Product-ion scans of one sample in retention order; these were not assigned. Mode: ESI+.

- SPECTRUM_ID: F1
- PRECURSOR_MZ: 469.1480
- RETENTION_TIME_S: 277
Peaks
97.0688 <29>
169.1278 <26>
189.1180 <23>
202.0869 <32>
205.1176 <24>
233.0753 <118>
243.1669 <23>
255.1223 <25>
258.0360 <29>
258.0700 <24>
261.1041 <131>
262.0682 <29>
262.1150 <52>
267.1563 <38>
285.0594 <23>
303.1580 <24>
335.2155 <32>
347.0614 <24>
450.2580 <28>
466.9497 <24>
467.2703 <38>
469.1500 <999>

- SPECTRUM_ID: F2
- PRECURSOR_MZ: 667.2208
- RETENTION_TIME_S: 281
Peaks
129.0755 <37>
149.1155 <35>
227.1528 <42>
287.1483 <44>
307.0086 <31>
335.1820 <44>
335.2175 <40>
337.1042 <999>
337.1908 <44>
338.1001 <160>
339.0960 <50>
339.1827 <31>
353.0979 <932>
353.1961 <113>
354.0676 <44>
354.1081 <154>
355.1173 <44>
369.1592 <31>
489.1979 <33>
609.2706 <80>
610.2563 <56>
665.3223 <32>

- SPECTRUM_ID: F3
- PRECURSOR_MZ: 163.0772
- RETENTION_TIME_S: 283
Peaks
105.0356 <500>
163.0775 <999>

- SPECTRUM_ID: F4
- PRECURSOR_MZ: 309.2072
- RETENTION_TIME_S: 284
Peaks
95.0875 <278>
107.0533 <273>
113.0635 <293>
127.0628 <373>
158.0641 <232>
163.0751 <303>
179.0706 <273>
185.1005 <313>
193.1301 <414>
207.1382 <328>
209.1184 <273>
235.0726 <333>
259.1021 <252>
273.1860 <257>
274.1907 <383>
275.1994 <262>
289.2170 <288>
291.2008 <999>
292.1765 <313>
292.2025 <419>
293.1874 <323>
307.1379 <378>

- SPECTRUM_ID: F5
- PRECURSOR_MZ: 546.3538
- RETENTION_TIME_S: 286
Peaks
176.0362 <7>
198.1749 <12>
199.1904 <7>
227.1423 <7>
233.0746 <46>
235.0695 <8>
260.1247 <6>
265.1404 <6>
280.1704 <6>
282.2071 <6>
333.1476 <8>
336.9961 <9>
337.1061 <172>
338.1125 <33>
349.1716 <6>
349.1923 <12>
390.2068 <6>
432.2650 <7>
525.2830 <6>
526.3633 <7>
544.3143 <11>
546.3602 <999>

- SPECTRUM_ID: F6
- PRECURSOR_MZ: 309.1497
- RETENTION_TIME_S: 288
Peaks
97.1070 <389>
105.0631 <282>
107.0486 <450>
131.0508 <286>
135.1172 <358>
137.0608 <481>
161.0511 <328>
162.0763 <294>
169.1021 <343>
179.0811 <496>
189.1226 <484>
205.1280 <358>
214.0583 <355>
235.0736 <530>
269.1280 <336>
271.1704 <427>
273.1845 <420>
289.1798 <999>
291.1635 <366>
291.1996 <324>
293.2132 <473>
307.1824 <442>

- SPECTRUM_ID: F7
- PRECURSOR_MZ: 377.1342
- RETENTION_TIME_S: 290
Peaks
105.0293 <352>
109.1013 <245>
149.0612 <430>
167.0698 <282>
171.1146 <324>
190.1438 <264>
195.0726 <250>
195.1438 <273>
196.0634 <287>
217.0833 <292>
227.1155 <250>
233.0679 <278>
245.0831 <264>
247.1218 <231>
277.2132 <384>
295.2104 <264>
303.1008 <273>
308.0695 <356>
323.2371 <278>
331.1545 <241>
351.1579 <268>
375.1782 <999>

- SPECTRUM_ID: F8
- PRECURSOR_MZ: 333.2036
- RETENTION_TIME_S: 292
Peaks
88.0821 <15>
105.0344 <21>
125.0554 <20>
149.0157 <30>
149.0619 <151>
150.0713 <24>
165.0415 <15>
171.1131 <14>
171.1396 <23>
186.1237 <12>
187.1394 <17>
196.9954 <12>
214.1607 <18>
224.1004 <13>
247.0735 <12>
283.1211 <13>
295.2043 <19>
297.1577 <16>
297.2443 <15>
303.1004 <14>
315.1286 <14>
333.2014 <999>

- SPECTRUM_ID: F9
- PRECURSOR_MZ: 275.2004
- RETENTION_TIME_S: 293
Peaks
79.0581 <702>
95.0233 <527>
99.0445 <999>
105.0762 <648>
132.0892 <615>
161.1295 <439>
164.0587 <593>
177.0847 <362>
182.1303 <351>
183.1384 <384>
187.1511 <637>
201.1702 <373>
209.1580 <461>
211.2099 <373>
219.1351 <615>
221.1594 <615>
239.1972 <582>
240.1825 <461>
247.1725 <549>
257.1806 <571>
257.2363 <373>
259.1593 <560>

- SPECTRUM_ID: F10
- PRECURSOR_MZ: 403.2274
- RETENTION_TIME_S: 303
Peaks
89.0622 <83>
107.0884 <42>
121.0797 <34>
127.1111 <36>
133.0860 <122>
143.1175 <48>
149.0569 <31>
159.1123 <32>
171.1379 <999>
177.0842 <40>
178.1185 <39>
195.1282 <46>
201.1109 <45>
240.1553 <43>
243.0777 <32>
331.1730 <34>
337.1188 <50>
342.1582 <34>
385.2312 <39>
398.0174 <46>
401.1680 <72>
401.2687 <39>

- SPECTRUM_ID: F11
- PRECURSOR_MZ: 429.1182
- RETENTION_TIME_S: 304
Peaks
99.0792 <121>
169.1258 <116>
171.1429 <93>
175.0449 <131>
193.0504 <325>
215.0292 <108>
221.0848 <106>
225.0540 <92>
231.0422 <157>
237.0843 <108>
257.0944 <97>
261.1105 <172>
285.0699 <101>
313.0812 <120>
340.9247 <101>
369.1837 <157>
385.0913 <622>
386.0790 <97>
386.1131 <125>
427.1757 <127>
427.2771 <123>
429.1136 <999>

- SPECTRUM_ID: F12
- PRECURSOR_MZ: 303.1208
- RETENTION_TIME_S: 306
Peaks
185.0646 <154>
217.1541 <97>
234.0923 <66>
261.1286 <106>
263.1021 <160>
267.1475 <97>
267.1932 <136>
267.2254 <133>
269.1730 <115>
275.2083 <109>
300.9698 <151>
303.1172 <999>

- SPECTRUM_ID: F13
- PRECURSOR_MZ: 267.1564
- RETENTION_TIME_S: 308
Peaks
98.9828 <312>
111.1020 <94>
111.1219 <118>
125.0851 <156>
128.9752 <103>
183.1158 <25>
191.1107 <112>
201.0535 <38>
221.9916 <71>
233.2035 <91>
249.1647 <219>
250.1086 <120>
251.2064 <82>
256.7969 <45>
265.2219 <112>
267.1541 <999>

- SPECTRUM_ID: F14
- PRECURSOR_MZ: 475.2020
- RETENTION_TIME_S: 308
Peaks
87.0418 <132>
91.0581 <165>
105.0354 <127>
149.0264 <130>
149.0526 <123>
161.0439 <121>
163.0424 <140>
163.0783 <999>
164.0670 <191>
199.1059 <160>
226.2133 <160>
251.1320 <123>
257.0023 <140>
257.1046 <285>
261.1014 <143>
275.1096 <121>
295.1224 <226>
296.0784 <125>
349.1887 <125>
473.2233 <156>
473.2783 <228>
475.2054 <744>

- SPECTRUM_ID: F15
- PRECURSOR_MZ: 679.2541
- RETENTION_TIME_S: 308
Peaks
185.1077 <13>
231.0958 <16>
279.1513 <17>
313.1329 <16>
333.2426 <15>
335.2192 <28>
337.0268 <23>
337.1035 <451>
338.0405 <20>
338.1126 <97>
339.1129 <22>
365.1359 <999>
365.1931 <31>
366.0867 <20>
366.1372 <167>
367.1443 <36>
367.1954 <16>
368.2406 <16>
495.0638 <16>
675.3666 <14>
677.3549 <25>
677.4003 <65>

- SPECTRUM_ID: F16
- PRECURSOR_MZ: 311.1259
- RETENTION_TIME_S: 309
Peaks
99.0429 <142>
99.0842 <195>
139.0741 <140>
141.1217 <118>
142.9426 <286>
147.1173 <122>
155.0907 <114>
175.0849 <116>
179.1014 <188>
204.1095 <122>
211.0790 <135>
263.2007 <133>
275.1953 <216>
276.1894 <114>
277.2120 <356>
291.1961 <262>
292.1849 <142>
292.2652 <153>
293.2070 <227>
295.1901 <450>
295.2261 <537>
311.1284 <999>

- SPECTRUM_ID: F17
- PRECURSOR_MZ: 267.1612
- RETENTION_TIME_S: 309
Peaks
98.9854 <134>
109.0997 <127>
116.9824 <98>
121.0601 <93>
137.9517 <91>
165.0997 <105>
186.1395 <125>
207.1348 <75>
223.1951 <82>
245.1103 <116>
249.1445 <77>
251.1577 <102>
265.1445 <178>
267.1595 <999>

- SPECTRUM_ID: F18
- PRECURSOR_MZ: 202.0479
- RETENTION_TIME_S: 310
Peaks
107.0643 <150>
185.0734 <146>
202.0452 <999>

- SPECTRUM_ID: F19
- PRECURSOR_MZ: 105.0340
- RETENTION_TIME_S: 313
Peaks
104.0657 <333>
105.0032 <224>
105.0343 <999>
105.0626 <244>

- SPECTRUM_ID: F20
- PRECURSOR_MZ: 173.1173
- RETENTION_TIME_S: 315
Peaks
109.1023 <999>
110.1053 <624>
119.0863 <420>
137.1001 <590>
149.9969 <545>
150.0239 <545>
155.1033 <965>
156.0538 <851>

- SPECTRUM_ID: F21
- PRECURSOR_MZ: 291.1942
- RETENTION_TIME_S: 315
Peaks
85.0697 <620>
100.0595 <555>
124.8461 <388>
147.0673 <361>
157.0880 <592>
179.1435 <509>
189.1099 <426>
189.1318 <555>
191.0806 <352>
193.0750 <657>
203.0985 <583>
203.1745 <416>
207.0967 <388>
209.1320 <481>
224.2025 <287>
227.1430 <296>
232.1851 <315>
246.1958 <971>
251.0621 <500>
271.1553 <361>
273.1749 <999>
274.1823 <555>

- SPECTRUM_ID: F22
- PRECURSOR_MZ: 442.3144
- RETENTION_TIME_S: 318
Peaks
111.1151 <51>
125.0991 <54>
157.0517 <48>
179.0752 <66>
191.1486 <74>
211.0630 <51>
213.1777 <62>
229.0833 <47>
233.0682 <96>
234.0837 <61>
261.1161 <50>
273.1160 <48>
295.1934 <48>
300.2474 <54>
307.1906 <47>
320.6630 <52>
351.1917 <65>
371.0725 <55>
394.2407 <47>
427.2681 <74>
440.3029 <71>
442.3118 <999>

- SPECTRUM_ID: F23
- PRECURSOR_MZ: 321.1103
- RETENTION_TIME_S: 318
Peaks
105.0392 <164>
126.1298 <202>
151.1049 <145>
171.1239 <113>
173.1363 <183>
175.0636 <154>
203.0945 <158>
221.0871 <164>
222.1929 <113>
233.0741 <98>
243.0990 <139>
255.0648 <120>
261.1700 <132>
261.2177 <142>
276.1602 <164>
281.0511 <126>
284.0630 <199>
310.7140 <113>
319.1480 <176>
319.1917 <173>
319.3002 <233>
321.1107 <999>

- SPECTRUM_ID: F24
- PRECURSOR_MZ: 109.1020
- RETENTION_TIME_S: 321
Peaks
85.2982 <75>
89.2168 <50>
98.5123 <40>
109.1037 <999>

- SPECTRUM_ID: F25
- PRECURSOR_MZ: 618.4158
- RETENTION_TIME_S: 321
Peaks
168.1035 <30>
171.1459 <31>
185.0237 <28>
205.0151 <38>
217.1001 <56>
253.1476 <27>
261.1173 <35>
305.1239 <36>
308.1073 <32>
333.2044 <38>
337.1031 <46>
355.1918 <41>
379.0898 <38>
380.2849 <40>
382.1289 <44>
409.2083 <30>
425.2961 <42>
468.3253 <29>
482.2908 <28>
499.7870 <29>
616.4316 <34>
618.4199 <999>

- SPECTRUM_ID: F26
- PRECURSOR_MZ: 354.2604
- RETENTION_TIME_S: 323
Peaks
103.0638 <561>
105.0066 <247>
105.0659 <219>
111.0376 <385>
134.9285 <243>
149.0329 <114>
163.0733 <328>
207.0488 <105>
207.1699 <200>
236.1416 <238>
247.1318 <243>
263.1864 <276>
263.2122 <185>
263.2451 <157>
291.8247 <166>
297.0996 <171>
308.2319 <152>
335.2724 <347>
336.1657 <171>
337.2299 <247>
339.2002 <162>
354.2571 <999>

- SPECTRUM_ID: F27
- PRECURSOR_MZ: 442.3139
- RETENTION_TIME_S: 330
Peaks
129.0718 <29>
171.0657 <58>
179.0722 <49>
199.1297 <41>
205.0474 <54>
228.1529 <39>
229.1854 <39>
233.0723 <56>
233.1188 <33>
245.1154 <40>
252.2006 <35>
285.1864 <28>
291.1958 <44>
363.2533 <28>
371.0819 <36>
371.1636 <41>
376.1565 <32>
396.2008 <30>
405.2693 <36>
417.0745 <28>
440.2122 <30>
442.3092 <999>

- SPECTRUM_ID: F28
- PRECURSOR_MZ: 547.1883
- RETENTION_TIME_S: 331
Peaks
147.0823 <21>
147.1261 <20>
195.1397 <22>
200.0753 <25>
215.0087 <21>
227.1795 <22>
231.0957 <20>
233.0382 <41>
233.0746 <93>
261.1093 <21>
275.2152 <24>
277.1725 <22>
291.1915 <39>
337.1057 <999>
338.1068 <166>
339.0796 <35>
345.1443 <20>
362.1883 <27>
433.2544 <28>
545.2832 <48>
545.3147 <76>
545.3446 <125>

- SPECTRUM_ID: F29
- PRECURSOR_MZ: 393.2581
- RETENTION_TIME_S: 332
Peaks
101.0328 <41>
111.0868 <32>
143.1404 <21>
148.9912 <39>
149.0509 <21>
155.1426 <24>
171.0446 <27>
171.1424 <21>
183.1332 <24>
225.1052 <21>
233.0763 <22>
261.1196 <22>
279.1526 <20>
309.1776 <20>
323.1307 <36>
337.0974 <54>
353.1055 <23>
369.2042 <32>
370.2055 <49>
373.2596 <22>
391.1986 <31>
393.2625 <999>

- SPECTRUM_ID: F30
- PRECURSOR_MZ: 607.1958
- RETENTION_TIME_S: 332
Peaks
149.0526 <39>
161.0545 <43>
194.0611 <46>
221.0994 <42>
235.0056 <41>
247.1266 <51>
271.0600 <45>
293.1080 <40>
293.1833 <48>
293.2132 <45>
306.2885 <41>
311.0494 <47>
335.2077 <53>
337.1052 <999>
338.1093 <191>
365.1025 <45>
367.2181 <42>
418.0842 <65>
573.2614 <42>
589.4641 <57>
591.4816 <40>
603.4089 <51>

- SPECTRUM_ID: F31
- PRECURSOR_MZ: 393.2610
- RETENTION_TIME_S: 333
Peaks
94.0797 <52>
109.0678 <46>
149.0632 <61>
165.0554 <32>
171.1338 <30>
198.1812 <39>
199.1168 <46>
199.1703 <846>
200.1593 <86>
233.0836 <31>
251.1562 <38>
283.1254 <36>
289.2456 <48>
306.2498 <30>
315.1288 <50>
320.0608 <39>
353.1001 <65>
356.2832 <36>
375.2945 <37>
383.7238 <30>
391.2562 <49>
393.2566 <999>

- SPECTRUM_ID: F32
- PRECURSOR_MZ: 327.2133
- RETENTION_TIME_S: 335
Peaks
97.0983 <79>
109.0967 <89>
135.1060 <66>
149.0599 <87>
152.0664 <77>
161.9974 <67>
174.0740 <137>
193.1127 <66>
199.1690 <190>
200.1820 <96>
233.0077 <69>
233.0378 <69>
233.0638 <101>
234.0322 <73>
249.1353 <63>
256.2627 <58>
277.2085 <75>
286.2822 <89>
291.1860 <73>
308.2571 <69>
309.2246 <77>
327.2131 <999>

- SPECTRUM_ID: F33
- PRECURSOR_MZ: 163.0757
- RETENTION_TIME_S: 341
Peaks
105.0254 <109>
163.0740 <999>

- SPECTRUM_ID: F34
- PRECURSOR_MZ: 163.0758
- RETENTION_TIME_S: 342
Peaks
105.0218 <168>
105.0351 <313>
106.0381 <24>
163.0787 <999>

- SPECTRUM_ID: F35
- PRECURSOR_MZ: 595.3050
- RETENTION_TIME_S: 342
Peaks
107.0484 <241>
149.0593 <260>
188.1181 <254>
211.0822 <354>
219.0879 <354>
237.0948 <300>
249.1415 <247>
275.1017 <241>
275.1269 <324>
278.1195 <229>
279.1384 <822>
282.1251 <284>
337.1027 <403>
359.1546 <348>
395.1982 <284>
409.2119 <278>
436.2113 <269>
559.2734 <999>
559.3873 <257>
560.2742 <565>
592.3705 <944>
593.4023 <300>

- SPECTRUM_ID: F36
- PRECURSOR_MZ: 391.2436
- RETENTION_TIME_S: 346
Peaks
98.9814 <116>
137.0911 <83>
162.1005 <85>
163.0532 <85>
163.0879 <114>
164.0759 <101>
185.1117 <109>
196.8617 <116>
199.1464 <87>
199.1660 <76>
211.0711 <118>
215.0126 <76>
215.1206 <85>
227.2050 <92>
272.1574 <102>
287.1533 <154>
301.0887 <94>
374.2046 <82>
375.2678 <106>
389.1961 <90>
389.2380 <182>
391.2466 <999>

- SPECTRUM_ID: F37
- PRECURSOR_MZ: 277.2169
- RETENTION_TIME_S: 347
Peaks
95.0886 <235>
109.0997 <178>
119.0691 <207>
123.1147 <185>
151.0874 <178>
163.1218 <196>
173.1300 <178>
179.1485 <146>
195.1384 <168>
205.1642 <221>
219.1000 <146>
221.1458 <164>
223.1702 <178>
231.1797 <182>
233.1324 <182>
243.2092 <228>
275.1928 <246>
277.2130 <999>

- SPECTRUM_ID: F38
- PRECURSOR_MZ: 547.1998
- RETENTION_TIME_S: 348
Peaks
97.0297 <49>
113.0453 <46>
113.0671 <48>
140.0792 <56>
173.1382 <56>
219.1383 <51>
227.1951 <57>
233.0799 <223>
251.1095 <46>
261.1042 <166>
283.1973 <49>
296.0927 <46>
336.2177 <56>
337.1011 <999>
338.1086 <260>
431.2516 <44>
431.3013 <52>
433.3013 <46>
489.3156 <49>
545.1698 <46>
545.2571 <67>
545.3305 <105>

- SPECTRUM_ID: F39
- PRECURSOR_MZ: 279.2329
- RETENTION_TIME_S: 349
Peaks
86.9009 <99>
93.0624 <120>
95.0857 <495>
107.0878 <101>
108.0863 <110>
109.1060 <274>
120.0904 <112>
123.0603 <120>
123.1244 <198>
133.1007 <200>
151.1544 <149>
167.1106 <164>
179.1490 <110>
181.1202 <157>
192.0446 <127>
206.1674 <118>
208.1302 <112>
219.2087 <116>
223.1715 <121>
261.2121 <219>
263.2044 <136>
279.2366 <999>

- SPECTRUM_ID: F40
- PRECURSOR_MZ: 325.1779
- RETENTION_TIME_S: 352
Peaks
111.0750 <192>
138.9833 <221>
149.0563 <213>
156.9877 <999>
159.1959 <250>
160.9882 <270>
181.1225 <307>
195.0141 <213>
195.0673 <184>
195.1044 <225>
213.0566 <749>
252.0724 <192>
261.2155 <205>
263.1924 <413>
265.2631 <205>
269.1096 <459>
270.1050 <225>
275.1657 <188>
282.2779 <197>
283.2539 <209>
291.1833 <156>
308.2212 <197>

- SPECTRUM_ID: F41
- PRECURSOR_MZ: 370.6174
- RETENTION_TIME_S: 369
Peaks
81.0762 <44>
91.0230 <33>
105.0049 <45>
105.0341 <394>
106.0381 <65>
163.0429 <180>
163.0740 <999>
191.1553 <46>
195.1771 <41>
232.9878 <36>
236.0064 <39>
251.9905 <46>
253.0194 <61>
254.0234 <44>
272.0180 <30>
287.1965 <31>
311.0591 <36>
335.0785 <45>
353.2436 <34>
355.2487 <49>
368.1060 <39>
368.1451 <118>

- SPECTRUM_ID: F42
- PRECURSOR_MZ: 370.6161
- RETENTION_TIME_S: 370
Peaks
93.0705 <128>
104.9988 <112>
105.0356 <662>
106.0237 <90>
106.0408 <86>
108.0882 <86>
163.0804 <999>
164.0645 <176>
164.0838 <385>
183.9622 <128>
194.9723 <103>
212.9646 <114>
239.1533 <90>
256.0195 <114>
279.2265 <112>
316.9894 <101>
351.2609 <147>
353.2645 <249>
354.3432 <90>
368.0875 <152>
368.1185 <231>
368.1504 <224>

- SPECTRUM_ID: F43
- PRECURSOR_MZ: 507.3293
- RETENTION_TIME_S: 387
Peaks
117.0623 <18>
135.0831 <17>
175.1348 <19>
177.1097 <16>
198.8903 <22>
213.1140 <17>
226.2130 <16>
227.2003 <142>
283.1494 <25>
300.2048 <17>
319.2013 <16>
327.2133 <24>
381.1659 <16>
382.1967 <17>
383.1580 <17>
395.2333 <15>
421.2209 <17>
439.2740 <18>
489.3568 <21>
504.3665 <22>
505.3360 <17>
507.3285 <999>

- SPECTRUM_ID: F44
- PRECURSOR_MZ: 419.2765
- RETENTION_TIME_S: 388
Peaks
105.0237 <17>
163.0745 <143>
164.0763 <13>
187.1390 <13>
199.0640 <21>
215.0045 <13>
227.2034 <65>
233.0780 <11>
235.0263 <14>
238.1641 <17>
249.1924 <12>
251.1990 <10>
285.1138 <10>
293.1320 <39>
299.1471 <15>
325.2704 <12>
365.1733 <32>
387.2343 <14>
389.1730 <10>
400.3240 <11>
417.2354 <11>
419.2756 <999>

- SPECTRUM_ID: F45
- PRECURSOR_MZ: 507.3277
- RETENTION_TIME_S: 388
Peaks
99.0758 <59>
149.1338 <68>
209.1155 <49>
226.2110 <66>
227.1542 <120>
227.2038 <369>
228.2058 <48>
235.1498 <61>
239.1055 <48>
253.2169 <44>
263.1548 <52>
269.1442 <49>
283.0968 <52>
354.1800 <64>
360.2657 <44>
364.1706 <44>
425.2395 <47>
491.3625 <82>
491.3930 <60>
504.3300 <65>
505.2947 <95>
507.3261 <999>

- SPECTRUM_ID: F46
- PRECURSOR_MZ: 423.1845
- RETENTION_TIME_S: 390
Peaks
99.0806 <58>
162.9832 <56>
180.9843 <129>
182.0011 <75>
195.1780 <83>
227.1920 <176>
228.1951 <60>
250.1150 <57>
265.1989 <55>
283.1127 <68>
301.1255 <182>
311.1352 <77>
349.1553 <77>
357.0394 <52>
365.1349 <53>
367.1348 <97>
381.1648 <53>
405.3875 <60>
420.2757 <52>
421.2335 <72>
421.2658 <71>
423.1855 <999>

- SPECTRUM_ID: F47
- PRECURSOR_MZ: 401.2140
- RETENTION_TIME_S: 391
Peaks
141.0214 <154>
163.0771 <159>
169.0131 <651>
170.0043 <129>
170.1044 <102>
171.1349 <112>
187.0213 <120>
196.9824 <100>
197.0070 <168>
215.0119 <232>
216.0328 <97>
243.0932 <132>
253.0734 <115>
270.0911 <107>
271.0818 <999>
276.2204 <88>
289.1014 <125>
299.1458 <105>
300.1471 <103>
345.1541 <131>
384.2897 <93>
399.2752 <833>

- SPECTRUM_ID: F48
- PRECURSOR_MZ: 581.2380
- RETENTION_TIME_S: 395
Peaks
105.0359 <29>
149.0547 <108>
150.0681 <29>
163.0794 <69>
203.1417 <30>
227.1916 <46>
241.2045 <50>
254.2457 <51>
255.2197 <37>
261.2198 <28>
267.1573 <57>
283.1184 <31>
337.1047 <44>
341.1991 <31>
361.1268 <105>
362.1164 <69>
390.2245 <29>
459.2009 <36>
461.1996 <33>
567.4164 <37>
579.3522 <49>
581.2347 <999>

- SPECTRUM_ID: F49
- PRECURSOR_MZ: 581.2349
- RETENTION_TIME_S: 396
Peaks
98.9755 <18>
105.0354 <18>
163.0788 <105>
166.0960 <17>
189.1125 <19>
206.1175 <18>
223.2038 <17>
227.1959 <23>
241.1962 <26>
241.2158 <27>
245.1487 <19>
261.1112 <42>
337.1070 <35>
361.1242 <96>
362.1152 <26>
365.1440 <35>
459.1730 <20>
459.2108 <52>
563.3809 <19>
579.2780 <19>
579.3475 <65>
581.2332 <999>

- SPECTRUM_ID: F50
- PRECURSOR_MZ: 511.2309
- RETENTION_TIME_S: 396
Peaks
98.9826 <107>
133.0572 <43>
158.0999 <43>
193.1174 <51>
211.0957 <56>
227.1165 <42>
227.1915 <208>
228.2002 <49>
229.2110 <41>
245.1371 <43>
249.1942 <39>
251.2065 <43>
276.1388 <49>
299.2526 <38>
301.1414 <47>
327.1982 <61>
359.2675 <39>
389.1923 <125>
390.1994 <47>
495.3560 <46>
509.3643 <82>
511.2328 <999>

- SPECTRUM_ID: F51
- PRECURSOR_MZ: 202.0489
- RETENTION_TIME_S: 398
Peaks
106.4382 <999>

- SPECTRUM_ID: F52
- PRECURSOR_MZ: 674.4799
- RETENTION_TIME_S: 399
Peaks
115.0707 <35>
163.0671 <41>
227.2001 <56>
228.1067 <35>
237.1110 <35>
249.1328 <35>
283.1584 <33>
325.2260 <41>
333.2312 <34>
337.1017 <60>
357.2264 <36>
365.1347 <235>
366.1260 <54>
407.1978 <54>
415.2711 <33>
429.1847 <32>
453.1953 <31>
501.1623 <35>
535.2888 <34>
618.3542 <32>
672.4232 <61>
674.4754 <999>

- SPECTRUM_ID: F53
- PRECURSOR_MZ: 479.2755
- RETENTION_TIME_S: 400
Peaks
137.0001 <180>
173.0001 <58>
191.0128 <153>
193.0477 <45>
193.0688 <84>
200.9943 <92>
219.0059 <999>
220.0036 <40>
237.0167 <119>
275.0663 <92>
282.2804 <151>
283.2721 <44>
293.0755 <107>
349.1431 <348>
350.1446 <52>
405.1512 <39>
405.2029 <294>
406.2037 <64>
423.2185 <164>
476.4022 <72>
477.3298 <41>
479.2766 <784>

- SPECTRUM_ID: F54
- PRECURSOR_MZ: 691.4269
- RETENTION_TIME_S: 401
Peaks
89.0613 <13>
181.0922 <15>
218.9987 <15>
227.1974 <38>
249.1581 <14>
261.0891 <17>
278.1218 <14>
325.2014 <22>
325.2805 <15>
347.1536 <16>
360.3813 <15>
365.1345 <35>
366.1317 <14>
389.2336 <20>
397.1095 <14>
410.3333 <15>
491.2403 <27>
688.4336 <23>
689.3268 <19>
689.4073 <37>
689.4490 <41>
691.4214 <999>

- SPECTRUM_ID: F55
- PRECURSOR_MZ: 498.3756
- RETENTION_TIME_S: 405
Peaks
89.0391 <16>
93.0625 <17>
107.0849 <16>
165.0962 <19>
172.1355 <14>
183.1341 <14>
211.1966 <13>
233.0702 <29>
254.2522 <16>
255.1799 <31>
255.2318 <248>
256.2257 <51>
256.2419 <48>
277.1884 <13>
317.2028 <13>
359.2043 <14>
421.2460 <14>
439.3494 <18>
452.2674 <14>
467.9398 <13>
477.3373 <13>
498.3729 <999>

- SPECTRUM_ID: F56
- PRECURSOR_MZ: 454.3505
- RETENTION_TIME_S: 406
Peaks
95.0792 <26>
105.0708 <30>
109.0919 <35>
109.1081 <25>
133.0813 <25>
177.1135 <27>
181.9383 <54>
187.1531 <36>
211.1865 <68>
211.2199 <80>
219.1806 <29>
253.1897 <26>
255.2311 <868>
256.2337 <75>
271.2208 <25>
273.1801 <27>
284.1827 <29>
285.1884 <29>
327.2026 <35>
333.2065 <26>
377.2070 <36>
454.3506 <999>

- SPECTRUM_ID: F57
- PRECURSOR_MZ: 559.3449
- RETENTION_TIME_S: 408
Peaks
113.0542 <69>
121.0631 <106>
182.0781 <101>
191.1765 <71>
206.1158 <104>
233.0764 <181>
275.1793 <77>
345.1565 <67>
373.2575 <69>
387.1894 <77>
403.2023 <66>
441.2979 <79>
445.1658 <95>
470.2477 <75>
474.2574 <75>
513.3019 <63>
523.3005 <63>
524.2090 <64>
542.3733 <63>
557.2119 <104>
557.3699 <284>
559.3502 <999>

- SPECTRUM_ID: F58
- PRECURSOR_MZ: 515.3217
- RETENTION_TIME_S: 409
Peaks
133.0863 <19>
156.1846 <27>
175.0937 <19>
175.1316 <22>
181.0809 <20>
228.2038 <19>
228.2271 <26>
260.1711 <21>
273.1990 <20>
283.2657 <19>
291.2071 <26>
321.1271 <21>
345.0355 <21>
369.2171 <19>
386.2990 <20>
399.2904 <23>
425.2499 <24>
463.0796 <21>
512.3478 <24>
513.2173 <25>
513.3226 <58>
515.3198 <999>

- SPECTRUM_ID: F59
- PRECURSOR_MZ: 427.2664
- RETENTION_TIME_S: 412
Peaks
121.0684 <33>
125.0628 <35>
179.0682 <133>
182.9710 <62>
195.0647 <60>
196.0726 <32>
207.0219 <32>
207.0481 <55>
207.0639 <62>
213.0711 <38>
213.1378 <37>
214.0849 <35>
225.0795 <76>
251.1811 <40>
281.1408 <198>
281.1820 <38>
297.0910 <33>
297.1320 <69>
299.1214 <46>
299.1392 <41>
355.2126 <85>
427.2666 <999>

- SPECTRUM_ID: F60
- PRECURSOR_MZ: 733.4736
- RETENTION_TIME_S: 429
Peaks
87.0290 <82>
95.0420 <60>
98.9823 <59>
172.1470 <72>
211.1097 <59>
217.1805 <56>
227.2088 <71>
231.2045 <55>
255.2300 <184>
293.2055 <68>
335.1920 <55>
337.1106 <57>
387.2410 <55>
395.2105 <62>
417.2918 <92>
418.2921 <55>
587.3358 <63>
589.3391 <63>
608.3471 <76>
730.5276 <83>
731.4591 <114>
733.4723 <999>

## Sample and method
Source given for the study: environmental samples
Acquired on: maXis
Sample: method: reverse phase C18, positive ESI, maXis II; material: soil swab near human cadaver; treatment: cadaver decomposition; setting: temperate forest facility
Study: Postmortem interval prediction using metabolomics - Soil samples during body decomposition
